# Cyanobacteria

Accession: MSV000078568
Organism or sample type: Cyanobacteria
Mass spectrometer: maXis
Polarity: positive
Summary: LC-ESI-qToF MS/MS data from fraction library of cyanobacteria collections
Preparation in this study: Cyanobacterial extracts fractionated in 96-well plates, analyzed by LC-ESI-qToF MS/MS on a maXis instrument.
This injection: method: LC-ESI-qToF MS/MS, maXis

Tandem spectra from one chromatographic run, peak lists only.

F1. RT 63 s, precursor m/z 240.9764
116.9664(59)
127.0769(83)
150.9565(73)
155.9910(75)
162.8963(59)
162.9724(999)
163.0005(65)
163.9713(62)
164.9741(81)
167.9954(49)
177.9512(67)
180.9828(259)
181.9531(75)
206.0411(52)
209.9388(53)
216.1024(50)

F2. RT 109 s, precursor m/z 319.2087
53.0803(82)
55.9215(72)
91.0532(87)
134.9856(84)
154.0334(70)
162.9729(999)
163.9750(68)
164.9668(175)
180.9846(128)
181.0120(91)
184.1259(82)
223.1303(89)
230.9176(93)
239.0414(82)
240.9864(338)
241.9968(76)
242.9838(159)
256.9403(86)
274.2217(68)
296.1612(109)
296.6751(74)
300.1716(80)
317.2155(49)

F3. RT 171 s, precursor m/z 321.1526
105.0724(150)
138.0877(76)
162.9731(999)
165.9748(76)
166.9779(67)
171.0815(73)
175.0453(82)
180.1721(72)
180.9863(120)
190.9941(87)
196.0940(72)
219.1025(75)
222.1621(66)
225.1712(91)
239.0516(79)
240.9885(336)
241.9958(65)
243.9858(84)
248.1074(95)
258.9962(65)
275.2012(69)
279.1075(67)
283.1284(84)
297.1448(75)
299.0772(66)
300.0783(84)
319.1492(142)
319.2137(120)

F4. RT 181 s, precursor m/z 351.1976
109.1046(290)
122.0570(186)
131.0856(268)
133.0640(193)
138.9684(168)
159.0856(204)
165.1058(211)
177.0865(175)
198.9636(204)
207.1048(186)
218.1754(261)
221.0510(186)
223.0944(190)
233.0938(186)
234.0580(186)
251.1271(290)
255.1090(193)
272.0900(197)
275.1021(183)
276.0551(168)
286.1165(172)
288.1128(197)
289.1136(183)
291.1204(200)
303.1300(197)
322.1013(175)
322.6588(175)
349.1971(999)

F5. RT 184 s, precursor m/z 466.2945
145.1017(36)
158.0856(46)
171.1180(25)
173.1365(32)
185.1342(40)
199.1481(47)
200.1359(31)
200.1514(26)
209.1333(40)
225.1656(28)
227.1407(60)
227.1839(35)
239.1767(34)
243.1766(28)
256.1727(29)
267.2044(26)
304.1914(29)
319.2433(90)
337.2520(203)
338.2547(37)
412.2858(999)
413.2885(335)
414.2894(79)
430.2949(440)
431.2980(185)
432.3006(57)
448.3064(68)
449.3087(53)

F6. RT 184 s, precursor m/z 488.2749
73.9092(384)
109.1255(535)
144.0894(352)
148.0533(352)
168.0546(376)
174.0357(384)
175.1138(352)
179.0093(399)
189.0490(352)
198.2541(336)
201.1142(839)
202.1033(328)
221.0393(336)
277.0035(344)
305.0424(368)
321.1521(455)
345.1928(352)
359.2547(359)
390.1563(463)
407.0904(344)
411.1601(463)
411.2206(336)
413.1156(336)
413.2669(551)
414.1518(336)
414.2616(999)
463.2495(376)
470.2875(344)

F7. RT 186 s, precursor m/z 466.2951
135.0849(60)
147.0862(91)
175.1426(60)
199.1448(95)
219.1053(67)
222.1590(70)
223.1494(68)
225.1711(73)
227.1568(63)
228.1503(72)
238.1175(59)
241.1585(65)
277.3048(67)
304.2120(62)
311.2221(64)
313.1139(60)
319.2421(101)
320.1255(60)
337.2559(175)
338.3053(63)
349.1343(59)
374.1512(72)
404.1200(62)
412.2863(999)
413.1396(64)
413.2882(126)
430.2936(240)
449.3116(85)

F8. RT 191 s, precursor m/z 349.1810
106.0723(586)
107.0548(480)
131.0856(519)
136.1232(471)
163.0764(739)
167.1090(739)
195.1197(500)
202.1315(461)
204.1028(557)
211.9937(500)
213.9717(500)
221.0886(557)
234.1159(538)
238.0883(519)
245.1476(528)
252.1235(461)
257.1251(932)
258.1174(576)
271.1323(692)
291.0424(461)
292.0516(547)
298.9588(576)
308.9723(471)
310.1173(567)
315.1952(471)
329.0968(461)
333.1602(634)
347.1826(999)

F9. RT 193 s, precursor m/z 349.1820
105.0744(245)
121.0675(245)
129.0723(291)
161.0986(255)
181.0762(270)
197.0901(265)
207.1077(270)
217.0570(265)
217.0914(291)
220.1289(270)
227.0686(336)
255.1791(291)
257.1571(316)
267.1703(245)
269.1393(612)
273.0956(255)
276.1066(296)
278.9247(280)
282.9007(250)
295.1002(260)
295.1743(382)
302.1853(260)
317.1692(255)
333.2091(255)
344.9821(270)
347.1232(316)
347.1838(999)
347.2258(250)

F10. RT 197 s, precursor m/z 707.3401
161.0599(505)
226.9577(640)
227.1167(595)
282.1415(516)
297.3611(572)
314.0940(505)
315.1036(550)
321.9945(505)
323.8649(561)
328.1699(494)
329.1332(505)
332.2094(516)
343.1549(516)
353.1363(662)
357.1757(494)
400.6991(606)
419.1976(494)
422.1733(505)
427.1974(494)
452.2092(505)
479.2608(685)
545.7905(539)
608.3036(999)
609.3088(673)
651.1794(505)
662.7639(572)
666.1241(528)
675.2674(528)

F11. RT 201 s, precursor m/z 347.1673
96.0556(701)
104.0385(924)
140.9177(656)
162.1019(686)
162.9731(984)
164.0741(761)
178.9558(746)
181.0920(761)
187.0320(850)
188.1523(775)
220.1119(895)
222.1500(716)
222.9456(850)
223.0675(716)
253.1576(716)
259.1682(701)
262.1048(820)
263.0853(686)
267.2138(686)
269.1596(999)
275.1151(686)
285.2618(671)
317.9818(790)
323.1413(686)
330.1335(686)
344.0914(730)
345.1730(820)
345.2404(820)

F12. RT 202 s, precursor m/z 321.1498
109.0817(104)
137.9987(104)
141.0027(120)
149.0585(153)
151.1176(120)
162.9733(999)
163.1526(110)
171.0813(108)
172.1242(104)
178.0907(94)
180.9835(230)
182.0907(106)
182.9803(104)
199.1151(108)
204.0742(126)
230.0862(108)
230.1074(108)
240.0914(110)
240.9877(400)
242.9810(263)
243.0919(143)
243.1416(94)
256.9112(94)
262.1581(104)
287.1608(102)
289.1405(135)
305.1672(100)
319.1469(133)

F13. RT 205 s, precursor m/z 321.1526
105.0711(100)
133.1052(86)
145.1087(95)
162.9745(999)
163.9977(84)
164.9719(102)
173.0916(80)
173.1230(80)
176.0207(82)
180.9812(191)
186.1077(95)
207.0732(78)
209.0309(95)
213.1251(95)
226.1456(104)
227.0473(78)
227.1043(87)
229.1152(89)
230.2112(91)
240.9880(470)
241.9965(93)
242.9776(228)
244.9774(108)
257.1217(87)
258.9959(153)
259.1361(97)
304.2084(106)
319.1078(80)

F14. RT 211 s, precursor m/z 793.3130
238.9519(76)
240.2828(75)
250.0893(58)
278.8979(58)
352.1717(62)
361.1469(71)
399.1187(58)
408.1728(999)
408.2327(89)
409.1710(471)
410.1852(145)
411.1595(54)
419.2501(76)
425.3192(71)
495.6666(65)
499.2665(58)
518.1816(80)
572.9185(57)
637.1117(58)
658.0528(57)
681.7000(76)
683.0152(67)
791.3926(67)

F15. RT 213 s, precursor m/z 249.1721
52.9006(204)
92.9506(208)
95.0887(365)
97.1001(287)
107.0872(412)
109.0631(226)
121.1014(556)
125.0958(235)
130.0918(217)
133.1002(999)
135.1169(352)
147.1157(243)
149.0940(208)
157.1063(230)
164.9729(204)
168.9905(573)
171.1160(326)
172.1818(235)
179.0998(304)
182.0093(204)
183.0768(256)
187.1492(239)
203.1458(221)
213.1649(300)
229.1546(291)
233.0514(221)
233.1213(243)
243.0394(221)

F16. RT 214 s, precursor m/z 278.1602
92.0587(488)
93.0697(330)
94.0707(330)
119.0874(368)
122.1077(353)
129.0679(383)
137.0969(390)
138.1019(999)
149.1330(435)
150.0312(398)
157.0466(413)
161.0473(390)
161.1281(345)
162.9090(361)
166.9935(338)
174.0988(330)
174.1394(390)
183.0797(330)
185.1346(451)
188.0953(405)
203.0999(330)
203.1403(338)
216.1521(383)
219.1262(443)
233.1245(330)
235.1727(338)
259.2007(413)
261.1653(398)

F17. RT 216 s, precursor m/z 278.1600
107.0865(575)
119.0917(452)
134.1060(566)
137.0770(622)
137.0968(989)
138.0986(999)
141.0692(857)
143.0874(575)
151.1105(509)
162.9724(480)
163.1122(500)
174.1436(773)
191.0712(480)
200.0067(471)
200.1559(782)
203.1044(726)
208.0800(518)
216.1831(584)
218.1081(509)
227.1107(500)
239.0876(490)
239.1091(471)
240.0671(471)
249.1462(452)
258.1950(480)
261.1473(443)
264.0809(490)
276.2313(857)

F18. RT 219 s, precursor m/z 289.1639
121.0653(126)
128.0794(149)
133.1008(101)
134.9555(114)
145.0634(104)
146.1176(121)
152.9460(106)
156.0903(101)
158.1108(101)
162.9785(144)
166.0842(119)
173.0552(101)
177.1714(139)
178.0732(124)
184.1394(111)
203.1458(152)
206.1209(111)
211.0647(137)
211.1080(111)
242.9371(109)
245.1539(154)
252.2342(131)
270.2123(106)
271.1673(999)
272.1721(172)
273.1416(119)
285.3059(101)
287.1583(106)

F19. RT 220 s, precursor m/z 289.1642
121.0651(163)
132.9996(170)
135.0814(138)
142.1251(163)
146.0332(205)
151.0760(141)
162.8273(192)
162.9772(160)
163.1119(138)
164.9727(138)
179.0783(163)
193.0069(141)
193.0290(138)
199.1474(179)
209.1143(141)
214.0675(134)
214.9332(176)
234.0395(134)
249.1892(307)
256.1078(141)
259.0944(151)
269.2037(157)
271.1678(999)
272.1703(214)
273.1379(147)
273.2212(157)
287.1590(336)
287.2821(205)

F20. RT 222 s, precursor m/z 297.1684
115.0542(79)
145.0681(81)
151.1080(58)
159.1158(58)
160.0838(56)
162.9778(75)
164.9473(62)
171.0997(67)
179.9610(74)
198.0944(74)
200.0572(61)
201.1311(60)
207.1335(60)
214.1726(74)
218.0873(67)
221.1132(123)
221.1487(60)
235.1158(61)
235.2409(65)
239.1427(67)
252.0855(62)
252.1993(60)
256.0476(60)
276.0900(60)
279.2271(107)
280.2523(89)
295.1676(999)
295.2344(60)

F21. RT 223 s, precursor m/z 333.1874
97.0629(234)
125.0591(338)
135.0527(255)
157.1015(260)
159.1185(265)
163.1120(265)
164.9424(265)
175.1097(432)
177.9778(276)
179.9656(359)
193.0469(260)
201.1257(239)
211.1602(255)
245.1478(286)
245.2070(286)
255.1749(286)
256.0989(281)
256.2645(281)
263.0115(271)
269.9738(271)
271.0539(302)
278.1506(369)
288.1639(250)
289.1512(271)
292.1404(276)
295.1620(245)
300.1751(312)
331.1915(999)

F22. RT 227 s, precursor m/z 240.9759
79.9957(60)
84.0016(63)
119.0851(65)
134.9810(70)
139.1163(63)
158.0682(54)
162.9734(999)
163.0639(57)
163.9779(69)
164.9715(57)
166.0842(57)
172.0617(74)
174.0305(56)
179.1052(53)
180.9826(214)
182.9826(58)
183.0742(70)
185.1264(61)
194.0592(76)
196.0912(65)
198.9918(67)
199.9672(60)
203.1033(60)
210.1145(62)
226.1010(53)
229.0763(63)
239.0598(49)
239.1622(245)

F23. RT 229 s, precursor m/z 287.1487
103.9554(943)
125.0590(943)
125.0879(999)
125.1324(814)
137.1010(795)
149.1304(758)
152.9878(832)
162.9774(703)
175.1111(703)
194.0370(740)
194.9946(703)
201.0408(851)
205.1248(758)
211.0704(740)
218.0139(684)
219.0995(925)
223.0440(980)
225.0757(943)
231.1291(887)
233.0909(703)
243.0332(722)
250.0894(870)
251.1038(703)
261.0847(851)
261.9215(906)
267.2141(777)
271.1684(814)
285.3072(814)

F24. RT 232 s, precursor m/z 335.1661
119.0873(344)
143.0831(304)
149.1402(298)
179.9644(344)
181.9959(304)
191.8670(403)
192.9851(291)
207.1021(278)
209.1176(384)
213.1894(344)
213.9659(291)
220.9801(278)
236.0812(284)
255.1727(278)
256.9563(291)
257.1125(298)
257.9818(450)
261.0494(344)
265.0681(278)
275.1154(331)
289.1805(284)
305.1364(331)
305.1716(298)
305.2163(311)
324.1049(311)
333.1094(278)
333.1624(291)
333.2013(999)

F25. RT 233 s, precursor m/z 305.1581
101.0078(40)
113.9765(36)
133.0643(73)
138.0682(61)
167.0640(52)
177.0494(40)
177.0862(55)
178.0359(36)
178.0981(127)
179.0674(396)
181.0801(51)
213.0846(38)
217.1165(64)
218.1296(58)
219.0973(202)
220.1000(39)
229.1550(49)
231.1334(43)
241.0719(41)
247.1683(55)
259.1301(999)
260.1360(120)
261.1315(57)
264.1920(67)
287.1582(69)
288.1689(51)
300.1539(36)
303.1316(94)

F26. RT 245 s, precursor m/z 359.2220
132.0878(217)
139.0036(217)
158.9176(229)
194.9863(264)
195.1169(253)
205.1235(223)
210.0914(235)
212.9932(223)
214.9160(247)
215.1173(323)
219.1876(276)
224.1268(217)
249.1869(294)
271.1094(264)
273.1449(264)
279.9926(235)
281.0993(264)
289.9061(282)
292.9094(235)
293.1751(323)
303.1024(247)
310.9941(270)
321.1458(482)
328.2382(335)
330.7489(347)
341.1594(223)
343.2210(270)
357.2043(999)

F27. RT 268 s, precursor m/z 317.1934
128.0657(150)
129.8716(150)
135.0502(154)
138.9167(176)
162.9719(188)
163.1120(169)
164.8961(180)
164.9344(184)
179.9636(143)
180.9842(263)
194.8944(195)
201.1677(180)
209.1346(154)
237.1647(158)
240.9822(406)
241.2152(195)
261.8053(146)
271.1157(173)
273.2002(150)
275.8980(154)
276.0732(203)
277.1954(143)
299.2017(334)
305.0247(169)
305.1464(158)
315.1544(173)
315.1826(158)
315.2244(999)

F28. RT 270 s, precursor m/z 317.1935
109.8732(228)
121.0631(345)
149.1281(228)
150.0628(315)
155.0923(397)
162.9724(427)
163.1706(310)
188.1089(263)
191.1482(234)
193.1261(281)
197.1265(228)
209.1320(275)
221.2287(228)
237.0516(257)
239.0321(216)
245.1072(222)
258.9956(245)
260.8727(269)
267.9435(327)
278.2172(216)
279.2140(228)
286.1201(216)
299.1586(228)
299.1970(771)
300.2070(684)
314.8810(228)
315.1883(841)
315.2243(999)

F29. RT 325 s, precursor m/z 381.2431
119.0848(771)
182.0733(613)
183.0629(666)
184.0552(911)
191.1091(666)
197.9091(719)
199.8907(649)
227.0444(736)
260.1171(719)
270.9253(736)
284.9926(999)
287.0121(631)
294.8944(631)
295.1508(701)
301.1369(683)
301.1749(788)
301.2174(806)
305.0973(666)
313.1697(719)
313.2155(982)
317.1798(859)
319.1714(683)
330.1620(719)
333.7554(666)
335.1946(631)
337.2111(999)
378.2347(631)
379.2669(701)

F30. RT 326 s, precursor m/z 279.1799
95.0635(588)
95.0887(862)
109.0548(490)
109.0999(999)
119.0851(480)
123.1215(891)
131.0879(441)
133.1030(734)
135.1151(793)
143.9891(529)
145.1041(480)
152.1642(480)
177.1263(470)
177.1581(558)
179.1397(480)
181.1243(460)
183.1333(549)
187.1465(500)
195.1360(676)
199.1294(490)
209.0052(509)
209.1622(460)
223.0677(450)
223.1756(509)
247.1459(509)
251.2079(450)
277.1435(813)
277.2146(852)

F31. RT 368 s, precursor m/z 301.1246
91.0569(745)
105.0662(729)
107.0914(618)
109.1026(650)
119.0894(793)
123.0816(729)
142.0778(745)
143.9986(666)
150.0091(856)
160.0561(888)
166.0841(999)
173.1363(618)
179.9655(808)
187.0648(793)
216.9044(602)
220.9297(650)
221.1575(698)
227.0085(650)
243.1303(698)
245.0714(587)
245.1600(618)
257.1890(571)
258.2780(650)
265.1944(793)
267.2072(840)
271.1617(618)
290.1094(840)
299.1590(808)

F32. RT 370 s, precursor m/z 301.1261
101.0138(634)
105.0723(487)
119.0850(560)
120.9229(426)
129.0668(573)
133.1029(536)
153.1157(719)
159.1182(487)
171.1152(573)
176.1528(451)
184.9097(670)
199.1110(560)
199.9389(500)
201.0802(451)
220.9326(487)
221.9946(426)
237.1770(487)
239.0564(950)
243.1359(463)
258.2240(451)
258.2784(451)
272.1752(536)
274.1817(487)
282.2715(999)
299.0544(317)
299.3097(597)
299.3579(426)

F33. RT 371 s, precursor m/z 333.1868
70.8883(39)
110.0317(35)
127.1306(47)
128.9615(52)
141.0099(36)
151.0746(46)
153.0838(36)
163.9851(39)
166.0958(36)
179.1034(52)
180.8753(41)
205.1194(111)
214.9177(79)
221.1102(40)
245.1626(55)
246.1577(999)
247.1631(104)
256.3120(37)
258.2711(37)
261.1350(40)
262.1534(47)
263.1597(58)
277.1028(52)
278.1476(90)
287.1637(63)
292.9281(72)
295.9417(36)
331.1847(125)

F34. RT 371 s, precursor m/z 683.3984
239.1489(745)
246.1644(636)
293.1750(672)
318.1773(817)
321.1270(709)
332.1728(999)
350.8993(781)
362.1423(636)
367.1893(690)
373.1011(636)
391.2065(854)
391.8208(927)
484.1128(763)
523.2681(836)
549.2175(727)
574.0386(709)
595.2399(690)
599.2184(690)
606.1660(872)
635.8115(927)
679.4600(436)
681.3105(654)

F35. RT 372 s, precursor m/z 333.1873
95.0966(53)
123.0398(80)
149.1331(61)
151.0790(56)
179.1069(56)
205.1203(202)
206.1266(116)
207.0966(54)
232.1562(64)
244.1393(61)
245.1515(110)
246.1179(55)
246.1599(999)
248.1656(98)
259.1656(77)
263.1615(119)
268.8762(48)
278.1496(118)
279.1651(64)
287.1627(259)
288.1642(122)
311.0787(65)
315.1949(56)
316.2031(71)
317.2168(58)
331.1497(77)
331.1855(161)
331.2635(55)

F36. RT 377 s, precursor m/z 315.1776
127.1060(210)
132.0788(243)
149.0606(226)
167.0371(199)
179.0839(287)
183.1362(237)
187.1384(254)
196.0188(271)
230.8933(287)
232.8723(232)
239.1152(226)
248.1828(226)
252.9966(248)
255.2428(282)
263.9062(259)
270.9228(210)
272.2544(226)
274.9868(287)
275.9249(237)
301.1412(193)
311.0750(265)
313.1424(259)
313.2125(999)

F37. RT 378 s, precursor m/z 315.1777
69.9381(454)
94.9006(579)
149.0590(999)
158.9653(420)
161.0977(522)
171.0061(420)
179.0286(681)
226.1400(443)
230.8812(477)
230.9629(511)
236.1333(534)
237.1589(454)
267.9337(557)
269.9638(534)
273.2832(454)
280.1992(647)
288.0725(590)
313.1613(522)
313.2099(829)
313.3183(545)

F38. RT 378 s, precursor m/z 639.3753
137.0607(415)
165.0957(516)
200.1165(438)
207.0993(494)
215.0912(449)
217.0864(539)
235.1373(404)
247.1401(449)
248.1294(438)
257.1349(528)
265.9795(494)
292.1436(528)
305.2094(404)
315.1937(999)
316.1962(494)
330.0834(415)
331.1851(875)
332.1887(471)
333.2031(977)
349.2074(516)
437.1725(505)
437.3847(573)
447.7300(550)
454.1581(494)
509.8258(606)
517.8696(494)
547.1350(438)
603.1421(426)

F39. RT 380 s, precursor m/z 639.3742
108.0927(211)
132.9884(160)
171.1208(149)
207.0997(303)
247.1378(211)
258.9029(157)
263.1536(241)
270.0817(175)
274.1295(160)
277.1595(157)
299.0280(190)
309.1092(190)
315.1975(299)
328.1700(190)
333.2018(999)
333.2986(153)
334.2072(168)
344.1401(149)
457.6726(175)
506.8602(164)
560.1722(197)
586.2870(149)
595.9838(146)
596.8198(146)
604.4139(153)
627.9670(146)
636.1938(241)
637.3539(193)

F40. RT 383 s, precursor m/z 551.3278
128.9639(406)
145.0731(330)
181.1540(364)
186.0926(381)
189.0713(381)
215.0913(364)
243.1173(322)
259.1180(330)
261.0689(347)
274.1361(373)
276.1068(322)
287.1425(398)
289.1420(956)
295.1575(381)
297.1622(406)
303.2344(322)
304.1178(745)
305.1190(999)
305.1574(533)
307.1493(330)
330.1523(322)
341.3362(364)
387.2570(347)
420.2293(415)
465.2568(440)
473.3059(347)
508.0840(415)
549.3674(373)

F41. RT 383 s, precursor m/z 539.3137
150.0263(36)
180.9612(34)
181.0201(43)
221.1371(40)
225.0848(44)
239.0999(42)
241.0921(38)
243.1452(38)
275.1685(48)
279.0446(39)
285.9923(34)
289.1461(999)
290.1519(151)
291.1499(34)
292.1744(42)
293.2265(36)
297.1416(39)
307.1568(237)
308.1609(127)
311.0927(46)
346.6775(48)
361.1323(38)
413.3952(40)
414.7478(38)
419.7929(47)
463.2799(40)
520.0097(53)
537.3569(42)

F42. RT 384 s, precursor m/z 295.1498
90.0174(643)
93.0659(384)
109.1069(330)
142.1207(312)
152.8059(384)
157.1040(330)
160.1320(500)
161.1408(999)
166.0587(384)
179.0761(339)
198.7844(428)
201.0129(375)
215.1789(357)
226.9549(500)
230.2166(544)
235.1986(312)
249.1401(312)
249.1841(428)
256.8894(375)
257.1511(509)
275.1949(330)
279.2275(357)
289.1446(509)
292.2255(419)
293.1934(580)
293.2328(973)

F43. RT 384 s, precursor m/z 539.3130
145.1067(32)
147.0141(27)
156.1078(30)
162.1377(29)
217.0866(28)
220.9271(28)
251.1231(28)
251.1988(33)
252.0764(33)
261.1172(27)
269.9902(29)
273.1696(47)
275.1718(27)
279.3007(27)
289.1475(999)
289.1953(32)
290.1516(216)
293.1490(30)
304.1259(34)
307.1580(326)
308.1588(111)
309.1652(28)
325.1738(26)
326.1650(27)
348.1762(31)
401.2175(25)
463.2544(30)
537.1121(32)

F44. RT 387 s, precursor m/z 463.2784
165.0905(694)
171.0243(847)
177.0258(965)
186.9193(627)
215.0915(711)
246.1177(745)
271.1586(711)
273.1910(711)
290.1570(999)
315.1954(711)
330.9228(643)
331.0784(627)
334.1673(830)
336.1420(627)
347.0998(610)
352.2653(593)
353.2970(610)
367.1399(627)
371.1434(643)
378.1908(627)
398.8606(627)
402.0147(830)
403.3566(627)
411.0351(610)
422.0955(677)
460.8112(965)
461.1445(661)
461.2407(627)

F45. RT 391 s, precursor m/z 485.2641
107.9666(599)
145.1019(782)
220.9389(599)
252.0133(599)
253.1519(632)
257.1798(832)
265.9732(682)
271.1130(616)
287.1244(666)
288.9263(682)
289.1581(649)
292.8995(766)
305.1401(782)
311.2192(849)
329.1046(716)
330.1777(916)
346.6813(816)
371.1572(566)
383.1674(716)
388.1427(999)
426.1166(632)
437.1313(749)
437.1853(649)
442.1973(699)
443.1813(632)
478.6728(899)
483.2594(666)
483.3606(616)

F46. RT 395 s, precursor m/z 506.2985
113.0945(512)
197.9686(587)
210.0945(512)
219.0674(500)
230.0898(450)
246.1060(625)
278.0615(575)
281.1564(525)
282.1283(637)
288.9212(999)
289.1411(450)
301.1967(812)
301.3314(699)
302.9157(587)
338.2035(462)
341.9102(525)
357.1608(525)
376.4382(562)
385.2232(662)
387.1474(549)
394.2281(462)
411.2292(637)
413.2051(599)
425.1476(500)
434.1844(649)
471.1479(500)
477.0196(537)
504.3006(487)

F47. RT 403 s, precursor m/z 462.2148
139.0390(694)
140.0711(847)
226.9579(711)
227.0838(847)
246.1211(830)
265.1494(677)
279.1610(711)
294.9433(982)
314.2177(745)
315.2098(779)
337.2891(711)
342.2009(711)
342.8455(694)
355.8381(762)
357.2361(745)
365.1448(694)
380.1542(711)
382.0190(694)
384.2395(965)
391.1559(762)
392.8881(830)
402.8416(694)
407.3197(779)
422.1368(999)
424.1469(813)
434.9162(779)
443.0221(847)
460.2741(694)

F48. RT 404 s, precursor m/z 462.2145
153.0445(656)
178.9933(701)
208.0254(641)
222.1206(879)
237.9134(671)
240.9776(611)
247.1304(701)
261.1106(626)
263.1212(581)
269.0294(537)
295.1721(746)
321.9409(522)
328.9346(656)
336.1749(626)
337.1353(552)
344.2654(566)
360.7048(611)
379.1534(999)
382.9451(641)
388.2208(701)
389.0133(611)
399.2264(671)
414.1681(701)
424.2039(596)
442.1918(686)
443.2856(581)
456.7956(641)
460.2594(611)

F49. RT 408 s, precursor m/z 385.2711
124.0795(772)
153.1283(590)
158.0934(681)
162.0237(545)
163.1148(727)
167.9490(530)
175.1087(575)
206.9991(636)
246.8021(575)
260.9049(666)
261.7124(621)
270.3041(560)
270.9229(681)
272.2906(590)
274.2020(893)
287.1175(621)
289.1546(621)
319.3040(772)
326.9381(666)
364.8557(727)
370.2432(621)
371.8763(999)
377.0909(742)
383.1206(666)
383.2843(727)

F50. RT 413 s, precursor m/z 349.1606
131.0856(590)
145.0970(443)
151.1423(488)
161.0977(522)
166.0996(420)
197.0706(511)
207.2109(522)
220.9032(465)
234.9328(534)
243.0488(613)
261.1491(511)
270.3195(999)
274.1062(500)
278.8981(409)
280.8325(477)
282.0144(488)
289.1544(420)
304.2852(431)
306.9921(715)
309.2151(409)
311.1241(397)
315.0964(556)
322.0658(409)
334.2000(624)
339.0454(545)
347.2462(488)

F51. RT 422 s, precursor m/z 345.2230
119.0920(681)
174.1833(634)
219.0914(446)
230.9242(529)
231.1722(482)
275.1162(446)
275.9156(705)
286.3195(576)
287.3104(446)
304.1299(517)
305.8782(576)
314.2077(611)
325.1169(505)
335.8402(564)
343.1632(552)
343.2153(999)
343.2657(305)
